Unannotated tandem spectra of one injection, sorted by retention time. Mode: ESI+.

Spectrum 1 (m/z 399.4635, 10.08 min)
199.036 480
200.011 28
225.026 22
243.042 22
299.084 999
300.093 120
380.198 20
381.273 30

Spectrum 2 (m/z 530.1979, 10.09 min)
199.095 233
411.275 360
427.132 640
438.155 305
458.021 409
483.133 814
484.241 384
500.401 216
510.329 645
511.282 999
512.152 371
513.020 225
513.281 344
515.284 376

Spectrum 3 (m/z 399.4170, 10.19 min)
143.081 36
168.032 30
199.025 394
221.085 43
296.272 90
299.135 999
341.122 29
352.213 37
354.066 29
361.142 32
370.225 83
380.263 198
381.183 157
382.196 71

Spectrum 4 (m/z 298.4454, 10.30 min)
109.084 168
183.099 224
191.178 192
223.084 281
243.005 201
253.147 182
256.991 479
261.178 276
263.209 999
278.203 399
279.209 563
280.145 260
281.178 765
282.104 486

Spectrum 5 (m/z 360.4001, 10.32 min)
130.079 25
156.070 26
170.056 33
175.142 193
177.149 104
186.071 43
205.173 36
288.146 20
332.203 363
333.203 88
342.168 999
343.139 190

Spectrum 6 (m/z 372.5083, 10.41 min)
116.143 587
117.124 89
123.107 33
265.195 41
282.212 389
283.262 257
284.222 36
295.116 32
300.284 999
301.274 211
310.327 63
336.300 43
354.320 220
354.962 72

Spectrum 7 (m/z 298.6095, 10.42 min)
132.994 205
159.969 143
185.948 190
201.147 206
215.066 238
227.237 151
241.132 190
253.245 166
261.121 233
269.210 170
279.218 999
280.131 202
280.872 192
281.150 336

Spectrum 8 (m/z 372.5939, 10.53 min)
116.134 507
221.257 86
255.167 115
282.250 476
283.248 999
284.219 191
300.259 865
301.192 178
335.238 139
336.200 115
337.259 119
353.292 459
354.340 470
355.244 449

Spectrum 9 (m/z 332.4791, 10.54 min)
133.095 61
189.038 88
189.226 67
196.979 50
203.022 62
215.142 73
240.260 999
241.249 225
253.179 182
254.241 68
271.174 435
313.195 189
314.176 41
315.228 98

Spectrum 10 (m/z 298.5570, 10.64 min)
100.084 68
108.079 45
123.991 73
138.147 129
163.084 97
196.122 80
201.085 80
230.020 49
243.293 183
253.052 63
261.180 403
279.320 999
280.249 289
281.346 92

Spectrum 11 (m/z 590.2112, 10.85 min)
265.017 40
291.192 166
447.242 94
485.326 71
490.446 39
552.286 50
555.011 40
555.231 43
556.290 40
570.364 170
571.392 97
572.520 42
573.294 999
574.273 321

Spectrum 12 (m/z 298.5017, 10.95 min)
173.168 119
182.077 89
186.014 91
233.217 291
237.156 94
261.326 215
262.241 124
270.210 84
278.253 152
278.936 194
279.203 999
281.231 98
283.193 99
288.930 77

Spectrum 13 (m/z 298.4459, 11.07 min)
107.147 93
146.022 81
147.172 97
151.022 72
166.209 125
167.084 148
183.136 209
187.081 151
249.272 162
257.147 128
265.210 122
279.200 999
280.170 174
281.159 84

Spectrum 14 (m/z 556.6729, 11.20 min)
177.069 33
221.127 23
257.139 87
301.168 45
371.203 143
372.183 26
456.192 21
495.293 31
538.483 23
539.315 999
540.295 267
541.239 30

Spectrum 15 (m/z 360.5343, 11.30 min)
268.280 999
269.289 162
340.340 42
341.397 157
342.283 78

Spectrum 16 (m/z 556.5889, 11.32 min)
177.102 46
199.129 70
257.239 42
283.094 110
300.140 233
301.169 87
371.191 316
509.021 53
511.317 56
512.112 41
537.238 145
538.310 318
539.322 999
540.271 188

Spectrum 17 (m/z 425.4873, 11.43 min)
229.232 39
239.133 44
281.156 83
283.106 48
301.170 117
365.162 505
366.165 78
389.214 36
391.368 35
406.268 91
406.807 62
407.273 999
408.280 233
409.314 77

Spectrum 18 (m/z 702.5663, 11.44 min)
221.075 32
265.049 27
315.015 22
415.257 76
459.216 77
502.824 52
503.235 999
504.249 170
682.637 180
683.534 91
684.270 72
684.596 47
685.372 196
686.327 24

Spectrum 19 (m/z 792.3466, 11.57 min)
370.136 294
384.138 519
459.173 125
531.187 816
532.177 257
545.208 183
559.162 627
560.242 140
631.225 999
632.236 201
645.217 416
646.259 158
772.237 138
773.315 206

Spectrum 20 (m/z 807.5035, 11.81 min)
266.105 78
284.101 38
384.168 678
385.104 154
386.135 25
402.147 36
545.183 208
546.169 98
645.234 999
646.209 262
647.176 30
788.430 25

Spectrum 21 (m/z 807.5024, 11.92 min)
266.123 94
267.120 23
284.131 48
285.134 22
384.154 722
385.174 152
386.166 22
402.197 60
545.226 356
546.243 107
645.251 999
646.266 378
647.250 40
787.223 23

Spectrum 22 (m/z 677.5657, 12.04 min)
218.070 93
336.145 357
337.142 46
350.158 579
351.132 116
352.172 35
368.137 36
449.259 116
463.207 161
464.268 44
491.183 30
519.272 34
563.248 999
564.248 286

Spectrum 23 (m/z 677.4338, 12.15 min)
283.231 73
336.157 254
350.148 615
351.060 89
396.274 150
449.211 148
463.246 185
563.292 999
564.299 192
565.097 57
658.322 87
659.116 57
660.347 78
661.372 87

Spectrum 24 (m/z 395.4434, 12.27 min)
213.161 138
226.248 105
228.267 999
251.196 89
265.270 70
269.295 95
283.144 69
293.213 296
307.202 125
309.260 74
311.183 251
325.239 91
376.093 80
377.246 872

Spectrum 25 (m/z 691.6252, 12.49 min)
232.161 86
350.165 549
351.163 114
364.175 269
365.147 55
366.215 27
382.193 58
463.260 210
464.225 40
477.227 122
577.278 999
578.268 275
579.255 68
675.257 34

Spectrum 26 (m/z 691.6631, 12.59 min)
232.085 48
350.152 494
351.160 105
364.173 252
365.141 86
368.136 107
463.216 183
464.186 40
477.199 51
563.211 115
577.272 999
578.287 325
579.286 92
675.277 341

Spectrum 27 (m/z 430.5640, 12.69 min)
214.079 38
285.135 31
311.317 128
312.241 46
325.183 31
377.230 52
383.336 48
393.289 57
394.258 115
395.238 90
411.317 214
412.269 999
413.248 341
414.253 39

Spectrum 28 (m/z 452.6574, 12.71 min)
133.161 21
212.033 22
239.107 229
240.138 25
312.385 131
313.307 21
389.270 26
393.365 23
407.301 79
408.325 39
433.276 381
434.223 129
435.295 999
436.341 254

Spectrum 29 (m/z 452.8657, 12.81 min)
310.372 109
312.373 999
313.372 241
435.354 48

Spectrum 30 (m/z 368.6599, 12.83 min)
122.053 310
200.959 331
206.147 225
270.303 360
311.154 331
324.359 999
325.085 248
326.114 422
327.077 441
329.402 275
349.203 658
350.239 647
351.176 449
355.210 230

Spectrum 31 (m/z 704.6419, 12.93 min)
232.117 130
250.108 55
350.103 30
364.187 986
365.168 201
382.206 101
477.269 329
478.266 62
495.229 24
591.295 999
592.237 239
593.313 54
685.386 40

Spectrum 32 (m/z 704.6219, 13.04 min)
232.120 101
350.176 105
364.200 999
365.172 190
382.254 58
477.267 305
478.261 85
495.231 34
503.268 34
577.353 33
591.284 994
592.309 195
685.321 118
686.368 37

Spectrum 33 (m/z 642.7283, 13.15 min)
299.227 88
339.269 81
343.035 96
375.196 98
415.217 224
459.194 109
511.235 74
529.197 89
623.358 180
624.164 88
624.933 167
625.362 999
626.109 129
626.420 164

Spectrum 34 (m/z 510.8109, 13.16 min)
256.297 120
283.212 152
493.358 999
494.359 281
495.347 56

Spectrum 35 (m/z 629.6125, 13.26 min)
317.190 212
335.198 999
336.229 174
415.227 58
445.361 78
487.200 88
489.114 49
489.387 57
517.245 281
518.324 105
610.316 246
611.336 397
612.343 83
613.256 63

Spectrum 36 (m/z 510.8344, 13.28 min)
256.288 219
270.266 42
283.237 237
284.314 30
299.122 44
311.380 46
327.124 128
429.225 71
491.894 30
492.324 39
493.309 999
493.971 81
494.310 238
495.336 107

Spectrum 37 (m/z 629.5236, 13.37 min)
281.310 130
317.186 770
318.212 113
333.161 166
335.212 999
336.153 174
415.237 308
489.300 127
517.273 335
609.345 171
610.148 132
610.345 268
611.400 487
612.316 238

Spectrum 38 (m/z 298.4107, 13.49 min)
111.142 130
164.796 102
187.176 88
226.169 134
239.055 297
240.178 95
241.219 85
243.208 191
252.081 114
256.077 251
261.141 165
278.173 285
279.198 999
280.158 225

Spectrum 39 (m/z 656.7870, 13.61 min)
221.091 36
313.229 111
327.162 35
353.201 27
356.385 33
357.166 71
415.200 94
416.171 38
507.403 30
551.350 49
595.389 40
639.370 999
640.307 182
640.539 35

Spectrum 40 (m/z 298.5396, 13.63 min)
121.156 33
123.152 26
173.056 35
175.075 38
191.108 25
224.101 21
243.169 133
261.293 133
262.236 26
279.209 999
280.195 165
281.129 63

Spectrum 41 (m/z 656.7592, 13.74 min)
283.101 84
309.295 77
313.227 99
357.225 102
415.307 94
459.267 244
467.477 83
484.116 101
637.411 200
638.457 98
639.393 999
640.056 180
640.348 286
641.308 184

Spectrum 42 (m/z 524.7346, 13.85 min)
270.298 29
283.191 74
315.230 21
327.137 226
505.512 26
506.430 31
507.361 999
508.340 384
509.307 273

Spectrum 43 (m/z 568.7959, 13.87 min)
177.092 64
283.255 71
284.242 61
327.236 71
371.196 416
383.242 59
511.433 159
512.266 60
549.357 126
550.142 96
550.463 63
551.362 999
552.365 393
553.338 355

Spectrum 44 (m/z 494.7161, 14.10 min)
268.159 102
271.327 679
283.116 831
298.272 123
364.158 117
439.156 205
447.249 133
449.155 140
454.132 157
476.275 314
477.043 230
477.317 707
478.303 277
479.327 999

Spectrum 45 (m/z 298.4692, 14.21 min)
152.871 615
163.134 804
167.053 407
177.053 630
182.130 457
195.100 567
227.241 411
241.271 638
252.855 486
254.252 412
261.119 837
263.053 418
278.063 999
280.254 478

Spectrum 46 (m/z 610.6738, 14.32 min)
268.984 123
269.934 21
270.932 32
284.979 131
286.012 44
286.960 29
355.043 999
356.013 265
357.021 111

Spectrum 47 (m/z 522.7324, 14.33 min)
270.310 659
296.295 22
298.357 999
299.344 129
503.234 24
505.262 31

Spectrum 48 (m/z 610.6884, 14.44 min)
268.977 109
269.932 29
270.974 40
284.971 75
355.023 999
356.006 332
357.018 124
593.301 35

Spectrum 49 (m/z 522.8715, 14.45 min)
268.283 78
270.278 775
283.091 88
298.335 999
299.272 231
311.245 73
339.241 90
473.153 93
479.357 72
504.353 151
505.027 110
505.398 253
506.178 91
507.303 232

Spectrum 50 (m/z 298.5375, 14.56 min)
136.178 221
163.084 219
177.116 168
212.209 190
251.111 218
252.863 225
262.093 166
265.287 166
268.036 259
270.288 164
279.193 999
280.145 544
280.260 187
281.144 317

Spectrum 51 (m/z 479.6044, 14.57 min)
197.114 999
239.091 81
273.022 74
283.100 79
295.151 73
409.228 78
433.344 192
434.450 74
435.336 105
459.387 113
460.213 263
461.337 647
462.290 227
463.347 689

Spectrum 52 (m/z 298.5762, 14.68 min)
109.126 537
136.116 183
171.021 153
175.053 195
221.240 135
239.116 188
253.091 72
261.209 99
263.109 187
268.219 409
270.271 93
279.119 999
280.236 615
281.169 169

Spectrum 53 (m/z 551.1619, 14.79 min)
177.081 21
283.163 54
296.345 37
298.340 642
299.362 112
465.174 22
491.301 25
505.403 33
531.382 27
534.427 22
534.674 26
535.364 999
536.305 21

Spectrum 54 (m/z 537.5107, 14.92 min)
197.077 200
213.106 53
255.137 999
256.120 144
281.283 33
327.115 34
441.136 40
465.307 30
491.300 90
497.174 62
517.302 30
518.304 49
519.281 125
520.550 49

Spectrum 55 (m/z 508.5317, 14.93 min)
239.132 23
283.130 36
461.281 20
489.226 38
490.357 40
491.353 999
492.355 271
493.318 136

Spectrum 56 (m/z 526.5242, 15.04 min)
177.060 68
221.076 56
255.136 120
270.291 57
283.176 67
327.162 963
328.196 140
507.240 49
508.317 93
508.797 54
509.326 999
510.114 93
510.352 232
511.210 57

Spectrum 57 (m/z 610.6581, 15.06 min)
268.945 137
284.967 85
285.952 26
317.187 91
355.023 999
356.012 269
357.001 99
415.095 22
591.388 45
592.414 54
593.400 48
594.384 30

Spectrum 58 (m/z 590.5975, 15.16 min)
233.038 39
255.260 30
323.307 999
324.275 265
363.308 21
572.149 23
573.305 899
573.773 26
574.293 233
574.920 27

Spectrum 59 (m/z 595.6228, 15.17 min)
227.171 46
255.137 267
271.119 116
311.287 29
313.160 999
314.132 149
315.175 48
343.231 26
429.985 25
576.607 41
576.793 27
577.278 34
578.451 30
579.249 73

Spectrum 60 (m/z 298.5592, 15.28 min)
140.865 211
145.022 317
163.178 274
173.206 233
180.053 332
198.990 155
237.272 318
239.085 785
252.178 302
254.293 999
263.025 126
270.334 503
279.057 249
281.085 643

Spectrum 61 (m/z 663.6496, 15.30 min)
283.266 24
495.304 267
496.290 187
497.175 39
551.301 749
552.276 304
553.320 24
607.307 999
608.271 283

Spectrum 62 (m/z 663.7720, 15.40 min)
495.279 263
496.258 168
497.282 40
551.316 862
552.302 426
553.241 56
607.311 999
608.314 296
609.326 24

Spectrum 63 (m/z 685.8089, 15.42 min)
249.052 234
310.179 660
353.120 951
375.927 382
393.869 664
395.209 394
395.709 695
405.241 288
428.897 845
430.081 628
509.178 246
667.379 676
668.451 910
669.428 999

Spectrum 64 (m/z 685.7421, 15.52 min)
355.019 684
360.241 170
405.240 179
429.040 999
430.083 348
473.254 216
495.289 342
537.591 180
550.741 355
599.460 170
619.373 662
649.333 194
667.389 500
668.200 310

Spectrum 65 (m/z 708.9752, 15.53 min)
552.282 38
607.342 272
608.328 168
609.266 41
663.381 999
663.871 26
664.335 282
665.321 47
690.449 28

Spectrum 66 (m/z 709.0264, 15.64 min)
434.360 25
452.392 32
464.395 25
551.254 39
552.320 29
607.294 238
607.536 23
608.317 231
609.309 34
663.402 999
664.390 393
665.433 32
690.556 72
691.601 33

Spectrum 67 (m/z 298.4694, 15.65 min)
142.020 455
170.959 285
175.960 492
181.101 340
216.084 382
225.126 569
238.179 876
240.990 293
256.303 344
268.334 549
278.176 810
280.022 527
280.997 634
281.180 999

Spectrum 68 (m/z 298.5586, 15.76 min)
100.104 579
133.105 579
159.053 999
174.978 490
186.950 355
198.986 398
221.173 418
222.084 634
241.056 681
242.119 375
252.773 832
265.084 503
270.178 414
279.231 367

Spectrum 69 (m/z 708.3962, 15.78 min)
233.128 83
323.316 751
324.304 151
363.356 109
381.345 105
607.350 427
608.318 232
663.391 999
664.349 347
688.634 73
689.325 584
689.872 79
690.435 293
691.480 114

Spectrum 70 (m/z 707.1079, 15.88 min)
233.084 69
323.332 999
324.294 212
363.327 128
381.329 125
434.349 86
495.188 95
551.309 359
607.314 900
639.489 143
663.372 752
689.140 370
689.396 322
690.499 191

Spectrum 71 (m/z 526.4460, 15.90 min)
177.131 45
221.121 24
227.193 28
271.051 24
283.209 76
327.157 999
328.140 137
384.255 31
491.212 23
508.318 70
508.688 45
509.325 953
510.318 320
511.325 41

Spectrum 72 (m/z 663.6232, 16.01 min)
283.355 32
321.254 20
489.398 29
495.267 281
496.267 143
543.358 31
551.292 906
552.282 320
553.295 25
607.324 999
608.285 241

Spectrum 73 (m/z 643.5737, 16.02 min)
233.150 75
286.241 72
309.308 999
311.332 76
357.772 98
459.296 162
502.524 79
560.695 96
607.445 107
625.312 159
627.096 83
627.407 102
631.308 163
631.633 88

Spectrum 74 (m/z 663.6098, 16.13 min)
297.316 53
455.491 28
495.236 266
496.243 142
497.285 39
545.379 29
551.290 870
552.254 325
553.214 55
607.297 999
608.319 336
645.385 42
650.643 29
651.897 36

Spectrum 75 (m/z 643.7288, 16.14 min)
295.300 110
307.252 194
309.279 999
310.292 207
415.243 121
459.224 338
460.169 132
467.317 104
625.047 131
625.377 488
626.645 109
627.292 239
631.748 190
633.366 136

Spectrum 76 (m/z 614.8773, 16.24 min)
221.064 79
267.244 123
281.237 757
283.235 133
309.294 815
310.243 143
357.018 188
358.019 107
415.204 999
416.222 159
596.551 126
597.358 930
598.319 311
599.224 106

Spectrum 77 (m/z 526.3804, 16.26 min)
177.088 70
221.126 38
227.170 29
283.242 54
309.004 29
327.168 861
328.152 121
371.212 28
421.251 31
482.094 28
507.319 100
508.408 64
509.348 999
510.295 286

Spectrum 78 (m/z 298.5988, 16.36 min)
121.092 431
137.047 715
140.178 435
151.022 999
163.173 639
195.158 827
219.116 494
225.238 385
252.800 518
253.150 513
261.119 841
268.275 680
277.303 451
279.139 422

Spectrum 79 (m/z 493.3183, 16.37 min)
269.120 125
270.163 24
381.236 999
382.251 243
475.248 29
476.319 26

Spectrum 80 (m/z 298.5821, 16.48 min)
100.025 605
108.897 449
123.147 500
132.022 999
133.115 501
137.084 494
211.241 764
227.961 268
237.020 268
238.138 246
241.303 553
262.711 599
278.897 295
282.209 290

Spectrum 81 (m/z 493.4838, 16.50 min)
269.047 166
275.241 115
283.300 131
349.211 93
381.267 999
382.142 262
435.064 94
447.314 92
458.213 97
474.312 158
475.252 216
476.382 147
476.805 102
477.296 305

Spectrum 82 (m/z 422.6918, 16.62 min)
134.138 420
148.130 149
239.061 171
296.236 102
322.203 88
336.221 999
337.215 452
338.281 70
350.269 49
351.275 61
377.342 53
405.349 226
406.310 85
407.323 162

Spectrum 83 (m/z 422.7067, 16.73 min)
134.089 226
148.143 143
239.092 57
296.245 35
322.252 101
323.254 32
336.282 999
337.247 368
338.257 96
350.262 124
351.253 70
405.322 156
406.343 30
407.310 95

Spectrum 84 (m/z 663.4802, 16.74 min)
233.172 27
489.364 22
495.313 289
496.246 140
543.387 58
546.360 29
551.319 991
552.263 294
595.416 25
607.323 999
607.843 27
608.290 304
650.652 24
650.924 29

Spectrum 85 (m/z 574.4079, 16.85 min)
255.241 128
269.210 170
270.256 81
281.247 100
283.258 999
284.231 187
323.347 144
555.298 75
556.296 130
556.582 49
556.980 296
557.367 528
558.276 44
559.312 52

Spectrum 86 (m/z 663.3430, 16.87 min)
269.180 32
489.345 30
495.272 303
496.269 188
543.308 63
549.269 22
551.291 999
552.264 255
607.304 975
607.852 22
608.278 278
647.286 57

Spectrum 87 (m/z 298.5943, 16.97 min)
133.086 514
147.053 302
150.082 351
181.116 347
199.022 271
207.240 225
209.053 311
227.057 224
240.178 413
250.241 308
252.763 353
279.140 999
279.849 402
292.803 255

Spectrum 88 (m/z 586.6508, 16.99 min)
283.276 37
474.293 823
475.283 287
476.310 57
530.316 999
531.314 200
532.380 43
568.402 25

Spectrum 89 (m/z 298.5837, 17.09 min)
134.022 583
147.928 864
159.052 383
161.990 497
177.148 566
186.991 396
193.022 999
197.146 540
251.118 563
253.272 593
261.022 392
279.228 764
279.949 669
281.024 489

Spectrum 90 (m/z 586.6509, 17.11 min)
281.204 183
283.262 164
372.171 91
473.298 54
474.290 755
475.274 330
476.205 59
487.283 56
530.344 999
531.295 291
541.187 56
568.270 132
569.300 178
570.307 73

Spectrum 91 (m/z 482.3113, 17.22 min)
177.062 34
226.221 61
283.137 554
284.123 69
463.179 46
463.440 100
464.413 61
465.294 999
466.297 156

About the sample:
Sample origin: Fungi
Mass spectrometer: amaZon X
Preparation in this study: Crude extracts of fungal strains in pure culture analysed by UPLC-ESI-MS/MS on an amaZon X ion trap.
Material: crude extract of pure fungal culture
Method: UPLC-ESI-MS/MS, amaZon X
Setting: root endosphere isolate
Project: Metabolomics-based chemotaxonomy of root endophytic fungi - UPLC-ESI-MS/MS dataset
